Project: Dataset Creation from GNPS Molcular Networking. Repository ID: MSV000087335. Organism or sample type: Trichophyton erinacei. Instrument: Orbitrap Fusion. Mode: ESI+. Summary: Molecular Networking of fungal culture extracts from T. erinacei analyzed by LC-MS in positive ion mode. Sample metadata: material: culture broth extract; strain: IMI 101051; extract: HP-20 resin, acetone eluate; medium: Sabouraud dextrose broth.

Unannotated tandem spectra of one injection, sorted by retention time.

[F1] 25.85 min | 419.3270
127.118 <425>
148.987 <380>
167.053 <53>
275.145 <999>
275.827 <25>
293.159 <627>
293.939 <19>

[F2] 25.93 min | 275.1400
85.092 <719>
127.116 <999>
148.978 <514>

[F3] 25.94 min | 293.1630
85.115 <41>
127.145 <117>
149.012 <999>
167.009 <234>
275.147 <115>

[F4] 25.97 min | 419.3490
127.052 <281>
149.018 <414>
166.980 <18>
273.703 <41>
275.190 <999>
293.158 <422>

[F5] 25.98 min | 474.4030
236.211 <125>
237.124 <15>
456.354 <999>
457.332 <315>
458.190 <11>

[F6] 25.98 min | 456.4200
144.111 <999>
145.130 <77>
162.074 <87>
200.092 <261>
201.041 <28>
218.250 <53>
313.277 <11>
367.433 <10>
369.262 <528>
370.349 <109>
397.328 <31>
412.389 <540>
413.403 <160>

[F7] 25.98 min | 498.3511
236.190 <125>
237.111 <12>
479.748 <16>
480.391 <999>
481.378 <231>
482.367 <19>

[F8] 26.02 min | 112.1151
57.957 <85>
71.003 <177>
83.068 <115>
84.119 <13>
85.090 <999>

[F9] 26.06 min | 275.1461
71.207 <60>
85.125 <586>
125.594 <12>
127.118 <757>
149.026 <999>

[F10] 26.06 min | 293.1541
85.115 <26>
127.079 <94>
139.082 <19>
149.083 <999>
150.059 <13>
167.029 <146>
275.006 <123>

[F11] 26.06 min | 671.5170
369.373 <67>
370.250 <25>
391.331 <575>
392.266 <122>
393.315 <189>
394.474 <31>
415.254 <999>
416.275 <224>
417.271 <13>

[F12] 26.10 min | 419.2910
127.109 <201>
149.007 <553>
275.094 <999>
275.935 <28>
293.171 <250>
